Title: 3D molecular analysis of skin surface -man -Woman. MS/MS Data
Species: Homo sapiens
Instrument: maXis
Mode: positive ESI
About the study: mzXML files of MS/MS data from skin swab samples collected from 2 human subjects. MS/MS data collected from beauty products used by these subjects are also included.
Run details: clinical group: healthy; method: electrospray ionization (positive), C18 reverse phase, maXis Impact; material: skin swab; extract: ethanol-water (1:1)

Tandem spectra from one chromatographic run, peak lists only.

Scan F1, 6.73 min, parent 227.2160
ProductMz  int %
209.190  100
191.175  99
135.117  71
182.971  67
210.191  67
163.967  59
155.973  57
100.892  56
136.117  56
176.049  55
111.086  54
112.118  53
185.108  53
186.947  48
150.133  47
116.080  46
153.127  45
167.143  45
79.027  44
97.065  43
167.175  43
225.112  43
97.974  41
109.103  40
139.145  39
149.133  38
158.048  38
211.126  38

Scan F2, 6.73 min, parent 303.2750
ProductMz  int %
211.207  100
232.220  47
209.058  45
275.950  43
269.084  42
285.271  42
98.114  41
282.140  41
247.215  39
152.017  37
227.057  36
280.028  36
301.202  36
217.034  35
277.115  34
123.113  33
265.142  28
301.126  27
215.197  26
193.191  25
191.777  10
178.038  4

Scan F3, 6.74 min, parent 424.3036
ProductMz  int %
355.171  100
413.297  89
151.081  83
397.232  82
368.725  77
421.290  75
363.280  71
242.150  68
109.104  65
214.066  65
385.172  65
377.234  63
251.132  62
252.879  62
421.224  60
175.029  57
238.965  54
398.268  54
229.215  52
424.307  52
316.994  51
320.102  51
341.164  51
325.182  49
407.347  48
407.187  45
422.287  45
377.261  43

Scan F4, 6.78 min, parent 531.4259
ProductMz  int %
529.349  100
385.726  81
351.243  74
375.967  73
442.396  71
481.264  66
348.191  65
208.118  64
345.223  64
105.072  63
177.109  59
504.779  57
261.966  56
417.775  56
427.220  56
149.130  55
490.136  55
93.071  54
375.195  52
471.279  52
175.079  51
209.112  51
121.105  49
371.243  49
406.981  48
482.426  48
199.878  47
304.120  47

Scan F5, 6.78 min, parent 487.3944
ProductMz  int %
485.296  100
188.102  89
464.992  87
390.183  84
400.228  83
124.082  79
184.073  73
228.246  70
277.775  70
419.286  70
408.166  68
362.146  62
472.398  62
315.151  60
367.823  59
202.877  57
223.139  56
433.239  56
229.149  54
126.144  52
331.221  52
216.964  51
485.352  51
192.086  49
359.032  49
471.339  49
407.186  46
186.017  41

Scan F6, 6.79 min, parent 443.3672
ProductMz  int %
441.317  100
320.843  85
441.264  83
157.051  78
375.172  77
441.772  75
261.116  73
427.204  70
261.145  68
253.138  67
428.340  65
441.371  65
403.172  60
305.166  58
107.091  57
440.251  52
425.322  50
348.236  48
441.404  48
438.078  45
423.256  42
215.182  37
433.413  37
425.220  22
242.732  18
320.936  13
271.240  10

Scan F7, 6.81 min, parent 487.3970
ProductMz  int %
461.767  100
279.702  98
367.251  89
469.303  84
351.176  83
485.299  83
395.181  81
445.239  78
221.277  75
233.164  75
343.237  75
262.008  73
335.246  73
127.149  71
232.132  71
287.150  70
351.150  70
221.013  68
357.240  68
459.273  68
451.281  67
211.153  63
483.730  63
193.069  62
360.384  62
472.109  62
129.055  60
406.159  60

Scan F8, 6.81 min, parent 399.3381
ProductMz  int %
382.307  100
389.276  89
143.105  74
133.106  71
149.135  69
286.106  66
352.348  65
105.070  54
338.347  54
397.213  51
194.977  42
314.999  42
355.171  40
365.195  40
390.695  32
264.734  9

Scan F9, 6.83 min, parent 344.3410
ProductMz  int %
106.088  100
141.069  85
268.797  84
139.084  70
342.367  58
314.678  55
133.087  54
326.317  54
107.085  49
324.328  49
247.149  48
283.261  43
196.067  42
163.076  40
300.943  39
302.716  22

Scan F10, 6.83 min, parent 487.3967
ProductMz  int %
409.378  100
345.746  95
335.133  94
425.947  89
485.344  83
397.208  75
121.095  73
447.303  73
123.078  70
166.096  70
199.024  70
319.145  70
485.311  70
352.258  68
431.882  67
407.781  65
441.250  65
131.084  62
485.798  60
430.155  59
126.162  56
338.116  56
428.147  54
442.183  54
275.151  52
484.978  51
445.297  49
449.781  49

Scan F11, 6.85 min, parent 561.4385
ProductMz  int %
559.332  100
540.151  63
499.333  57
311.034  55
523.346  54
544.150  53
383.003  52
418.972  50
544.438  49
225.946  48
226.868  48
283.268  47
119.086  46
159.125  46
327.180  46
558.458  46
130.890  46
543.282  45
353.177  44
481.351  44
155.087  43
232.129  43
291.197  42
497.264  41
548.541  41
227.174  40
303.107  40
202.138  39

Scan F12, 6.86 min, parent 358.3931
ProductMz  int %
340.357  100
356.289  74
148.123  47
323.347  43
329.116  43
299.260  39
95.088  37
127.109  37
201.160  37
340.925  37
240.113  36
321.321  36
245.234  34
322.353  34
329.773  34
341.357  34
253.791  34
342.352  32
77.062  31
341.200  30
338.343  28
135.000  26
355.271  26
316.197  25
117.068  23
248.010  18
315.857  18
351.858  10

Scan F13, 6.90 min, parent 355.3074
ProductMz  int %
326.698  100
299.171  86
225.028  82
233.188  71
297.227  71
353.332  71
281.095  70
331.293  70
353.270  70
335.304  68
322.336  65
332.308  63
340.360  60
91.057  56
192.183  54
314.300  54
330.880  49
301.250  44
333.314  44
352.363  36
299.288  24
129.997  10

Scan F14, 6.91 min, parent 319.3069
ProductMz  int %
160.134  100
108.994  77
282.281  75

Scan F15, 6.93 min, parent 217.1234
ProductMz  int %
192.097  100
174.989  83
175.029  68
101.137  64

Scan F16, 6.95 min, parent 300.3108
ProductMz  int %
133.092  100
283.259  98
145.087  93
283.287  80
239.179  76
240.245  75
227.155  73
284.255  71
263.236  56
282.283  56
177.162  54
298.348  53
233.252  8

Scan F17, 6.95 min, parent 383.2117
ProductMz  int %
322.270  100
184.938  98
255.207  98
117.055  95
225.222  93
367.387  93
341.211  90
102.018  84
323.271  79
241.286  75
165.087  74
323.182  74
381.333  74
337.325  68
372.651  68
381.306  68
133.089  67
325.203  67
363.253  67
161.135  65
215.039  65
307.202  65
342.186  65
148.992  63
224.175  63
322.245  61
299.242  60
337.274  60

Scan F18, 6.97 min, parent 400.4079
ProductMz  int %
311.297  100
364.331  34
281.241  33
269.090  32
362.987  32
398.314  28
264.154  27
205.111  26
313.710  26
282.263  25
115.025  23
180.847  23
132.963  22
209.049  22
340.234  21
339.260  19
215.129  18
317.859  18
312.297  17
227.891  16
340.261  16
183.223  15
276.085  15
299.184  14
271.219  13
381.326  13

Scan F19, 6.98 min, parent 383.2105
ProductMz  int %
381.366  100
196.111  98
161.962  87
277.917  78
291.108  78
293.047  78
376.812  75
193.188  73
153.017  68
171.015  63
244.114  63
247.011  60
366.362  60
288.070  59
321.235  59
381.291  59
265.184  56
255.108  52
323.242  51
349.309  51
379.862  44
215.196  43
324.313  43
354.843  41
381.248  41
323.207  40
341.211  38
131.004  33

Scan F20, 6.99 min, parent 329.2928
ProductMz  int %
311.256  100
219.209  64
237.217  52
238.223  22
124.120  22
135.113  21
220.210  20
163.153  19
92.956  19
137.132  19
128.062  18
327.237  18
121.103  18
81.968  18
139.121  18
271.210  18
258.115  17
255.228  17
310.865  17
221.211  15
97.064  15
253.173  15
295.208  15
326.374  15
236.969  15
182.174  14
293.221  14
107.078  14

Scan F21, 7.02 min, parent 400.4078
ProductMz  int %
311.292  100
339.250  65
187.066  53
267.164  50
355.676  47
313.122  45
239.189  44
273.104  44
127.158  43
326.165  42
319.732  42
363.295  42
193.124  39
135.113  38
117.053  38
266.167  37
109.095  36
133.080  35
337.194  35
356.138  35
200.159  34
312.295  34
329.054  34
176.073  32
175.034  31
177.223  31
224.068  31
227.120  30

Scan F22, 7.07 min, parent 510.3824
ProductMz  int %
311.296  100
507.329  91
453.336  82
275.772  47
454.300  42
159.121  40
277.211  37
410.203  37
469.815  37
133.090  36
257.201  35
200.062  34
248.973  34
508.273  34
299.277  33
221.126  33
377.164  33
147.120  32
269.224  32
474.330  32
245.154  31
312.314  31
432.394  31
471.357  31
360.928  30
327.191  30
336.187  30
354.226  30

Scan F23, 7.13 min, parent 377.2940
ProductMz  int %
166.199  100
310.153  96
133.087  93
246.136  89
325.913  89
195.119  87
368.685  85
166.956  76
231.123  76
354.723  76
335.241  73
173.091  71
230.071  71
375.121  69
375.248  69
273.996  65
301.125  65
247.114  60
374.852  60
360.122  58
330.286  56
229.040  25

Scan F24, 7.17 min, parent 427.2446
ProductMz  int %
340.135  100
309.288  98
100.087  93
425.260  83
142.938  80
311.301  75
303.225  73
296.258  70
147.081  68
171.125  68
175.036  68
425.334  65
310.269  63
395.278  62
121.103  60
245.184  60
187.150  58
352.318  58
404.988  58
309.190  57
403.171  53
347.174  47
199.049  45
303.263  45
423.084  45
183.121  43
312.682  37
296.141  33

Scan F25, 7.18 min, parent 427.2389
ProductMz  int %
411.357  100
350.218  84
309.292  81
294.251  79
311.296  79
123.036  78
424.272  78
409.736  69
191.097  63
425.283  59
409.337  56
275.084  54
425.361  53
186.085  51
259.229  50
425.178  44
393.299  43
112.017  38
424.448  38
317.678  29
425.121  29
369.695  25
320.134  24
302.148  22
330.739  19
351.429  19

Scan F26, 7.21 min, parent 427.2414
ProductMz  int %
385.164  100
425.361  90
386.160  82
188.102  74
203.152  70
347.913  64
208.943  59
142.938  56
355.421  56
317.189  54
381.684  54
285.177  52
128.985  51
362.847  51
425.273  51
273.032  50
239.993  49
307.252  49
409.325  48
102.965  46
278.236  45
251.167  43
387.229  43
149.130  41
285.257  41
309.282  41
240.141  40
409.071  39

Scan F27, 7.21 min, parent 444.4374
ProductMz  int %
311.289  100
429.362  72
95.100  70
127.120  61
441.764  59
158.115  58
401.300  56
403.324  55
125.060  53
402.736  52
247.189  51
299.260  51
427.677  51
173.099  50
387.295  47
442.205  47
271.262  44
365.133  44
438.691  42
324.722  41
375.419  40
386.113  39
384.192  38
311.238  36
385.152  35
303.291  34
335.217  34
316.920  32

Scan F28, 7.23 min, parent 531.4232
ProductMz  int %
529.319  100
529.214  71
388.833  69
517.296  67
529.375  63
227.762  58
512.540  58
461.309  57
520.601  57
463.259  56
369.880  52
397.339  52
521.327  52
512.414  50
465.297  49
495.815  49
169.108  47
218.144  46
479.062  46
214.873  44
161.135  43
528.298  42
513.347  40
321.232  39
326.267  39
389.186  36

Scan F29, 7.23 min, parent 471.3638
ProductMz  int %
469.316  100
469.247  84
315.176  78
105.074  69
318.253  68
468.372  62
469.285  62
151.123  61
177.125  61
231.090  61
239.054  61
372.253  61
451.319  59
468.448  58
306.196  57
469.377  57
369.069  54
416.231  54
123.113  53
239.121  51
333.227  51
339.248  51
455.238  51
389.677  50
419.388  49
468.406  47
371.251  46
454.330  45

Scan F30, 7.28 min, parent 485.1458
ProductMz  int %
197.116  100
199.147  94
247.938  86
298.982  86
403.168  86
380.708  84
421.187  84
482.399  84
483.291  80
403.356  78
467.370  78
380.281  76
434.308  76
273.226  74
423.326  74
469.336  74
478.351  74
483.400  74
427.274  73
472.143  73
281.045  71
333.274  71
148.123  69
175.123  69
249.765  69
401.204  69
468.363  69
482.364  69

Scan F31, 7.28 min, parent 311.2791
ProductMz  int %
183.132  100
219.849  100
107.086  88
207.086  86
140.892  81
149.133  79
296.296  69
151.091  60
275.273  60
309.121  60
230.869  21

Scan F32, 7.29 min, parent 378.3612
ProductMz  int %
195.124  100
151.098  81
229.040  77
358.226  73
376.700  69
261.872  68
341.715  67
112.894  65
340.216  65
346.726  59
284.112  58
291.985  58
348.730  58
343.218  56
177.109  55
317.207  54
165.023  51
185.019  50
334.208  47
219.168  46
231.017  46
289.241  41
223.065  36
273.180  33
321.228  32
376.279  32

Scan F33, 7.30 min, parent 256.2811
ProductMz  int %
235.073  100
187.031  96
236.142  92
185.009  83
214.978  83
213.178  81
169.074  77
199.024  75
134.067  56

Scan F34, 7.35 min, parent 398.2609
ProductMz  int %
240.104  100
396.361  94
149.021  72
224.071  65
395.376  48
266.087  45
131.052  43
160.116  43
334.408  43
208.074  42
247.077  40
117.116  39
222.094  39
151.056  38
268.094  38
269.084  38
106.117  37
109.104  36
127.111  36
151.034  36
188.154  36
131.088  35
179.853  35
252.060  35
239.066  35
250.083  35
270.215  35
204.263  34

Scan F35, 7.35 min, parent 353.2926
ProductMz  int %
338.336  100
321.311  69
351.278  61
331.303  40
113.076  36
129.073  36
147.120  36
170.158  36
223.181  35
282.294  35
126.135  32
240.227  32
226.985  31
233.228  30
311.144  29
314.321  29
351.209  29
234.838  28
350.225  28
295.279  27
351.160  27
313.285  25
247.239  25
294.866  24
351.249  24
75.967  23
268.259  22
326.148  22

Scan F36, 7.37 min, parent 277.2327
ProductMz  int %
137.073  100
222.148  94
235.171  91
189.127  89
235.993  80
216.937  74
275.078  74
99.950  72

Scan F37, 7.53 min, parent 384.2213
ProductMz  int %
272.069  100
368.383  38
337.180  21
339.713  19
267.112  17
313.732  17
228.071  16
350.385  16
310.217  16
321.674  15
215.185  15
366.309  15
251.157  14
339.346  14
382.316  14
129.012  14
237.073  14
295.218  14
326.219  14
366.374  14
369.263  13
107.086  13
273.058  13
299.174  13
202.903  13
327.219  12
338.372  12
193.872  12

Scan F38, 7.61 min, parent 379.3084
ProductMz  int %
250.089  100
209.052  84
239.158  77
245.166  74
271.164  71
359.273  71
347.159  65
377.283  61
318.153  60
178.008  53
359.126  53
287.169  50
337.209  47
377.310  45

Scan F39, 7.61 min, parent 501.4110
ProductMz  int %
499.377  100
481.503  87
95.083  84
245.063  79
378.831  79
144.080  77
181.080  77
207.094  77
307.147  77
329.235  77
133.087  75
331.064  75
468.220  75
482.349  74
498.324  72
451.813  71
416.750  69
481.365  67
389.990  62
481.336  62
426.098  61
230.138  59
307.216  59
410.396  59
499.345  59
204.183  57
285.015  57
223.092  56

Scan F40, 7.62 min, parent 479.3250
ProductMz  int %
458.346  100
175.120  82
207.036  73
421.750  73
177.115  71
333.186  71
464.378  68
468.289  67
442.295  64
461.364  64
181.045  59
353.226  59
444.260  59
169.012  56
283.257  55
303.208  55
353.170  55
362.199  55
459.348  53
178.117  52
463.367  52
166.088  51
355.308  51
477.146  51
222.082  49
265.167  49
443.346  47
210.100  45

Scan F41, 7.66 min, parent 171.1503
ProductMz  int %
138.983  100
128.980  47

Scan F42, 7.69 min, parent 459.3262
ProductMz  int %
457.300  100
457.343  69
188.124  68
452.787  68
378.367  65
432.787  65
221.161  61
171.130  58
315.285  58
367.220  58
368.178  57
456.393  55
293.173  53
312.292  52
281.802  51
284.263  49
329.889  49
384.332  48
364.711  47
344.251  45
359.259  45
289.210  39
439.249  39
275.960  38
441.333  35
383.299  34
456.457  34

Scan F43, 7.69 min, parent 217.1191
ProductMz  int %
215.089  100
167.039  96
147.850  89
145.827  85
139.001  74
202.775  65
170.210  46

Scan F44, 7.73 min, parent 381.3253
ProductMz  int %
370.300  100
334.175  84
343.207  81
379.339  77
267.161  66
270.119  66
313.203  64
325.196  64
379.274  61
195.126  53
116.153  48
231.211  41
367.384  37
132.095  20

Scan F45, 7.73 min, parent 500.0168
ProductMz  int %
490.665  100
497.304  84
493.311  82
243.151  78
337.669  70
373.651  70
479.797  69
492.989  69
497.974  69
244.166  65
498.328  65
156.187  64
481.337  64
479.340  62
297.067  61
283.271  59
365.760  59
182.086  58
227.120  57
455.738  57
133.124  55
322.745  55
408.130  53
475.513  53
443.166  51
482.341  51

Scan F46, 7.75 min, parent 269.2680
ProductMz  int %
149.130  100
251.236  96
233.224  66
135.117  53
165.103  52
167.144  51
233.264  50
117.968  49
189.984  47
201.005  45
153.125  43
229.221  43
151.146  41
111.113  40
163.150  39
191.177  39
267.249  39
152.152  36
267.161  36
97.102  35
236.240  35
177.157  34
92.060  33
123.113  33
209.193  33
234.235  32
143.109  31
224.044  30

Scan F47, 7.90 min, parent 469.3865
ProductMz  int %
239.232  100
213.116  99
467.361  97
467.356  62
453.338  56
95.085  54
157.087  49
251.161  43
301.202  43
403.029  43
353.268  42
264.096  38
253.012  37
406.480  36
141.107  35
466.353  35
150.131  34
465.250  33
450.098  32
297.253  29
311.266  29
100.115  28
356.207  27
397.899  26
400.679  26
451.378  25
467.860  22
466.565  21

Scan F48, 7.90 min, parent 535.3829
ProductMz  int %
533.361  100
520.515  76
428.955  55
298.307  51
377.253  51
265.165  47
532.315  47
529.869  46
264.281  44
479.254  44
223.062  43
113.057  42
371.094  42
517.359  42
177.112  40
400.304  40
466.371  40
263.163  39
309.195  38
519.316  37
156.952  36
221.129  36
235.144  36
421.261  36
532.354  36
135.083  35
191.004  35
520.410  35

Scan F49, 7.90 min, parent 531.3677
ProductMz  int %
466.995  100
183.092  98
165.131  93
233.928  93
325.283  90
406.223  90
440.987  88
529.433  85
285.238  78
134.102  77
529.383  77
136.017  73
263.163  73
528.381  73
529.281  70
103.977  68
131.157  68
241.098  68
313.260  68
393.303  68
149.094  67
383.311  67
302.876  63
126.025  62
144.106  60
345.216  60
217.099  58
495.350  57

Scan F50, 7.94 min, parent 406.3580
ProductMz  int %
270.990  100
350.735  97
177.109  83
348.072  75
195.129  70
225.073  63
363.909  59
281.211  52
361.332  52
360.323  49
284.693  46
323.103  44
145.018  35
111.117  32
364.247  24
366.926  22
404.199  21

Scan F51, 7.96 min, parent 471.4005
ProductMz  int %
469.356  100
205.191  70
397.767  68
218.111  65
413.196  65
163.076  63
318.199  62
205.117  59
450.224  58
469.286  54
252.243  53
153.086  51
195.101  51
419.893  51
399.209  47
469.250  47
351.235  46
415.192  46
418.300  46
331.151  44
454.325  43
469.367  42
407.327  41
144.864  39
467.350  39
398.251  38
213.105  37
411.199  34
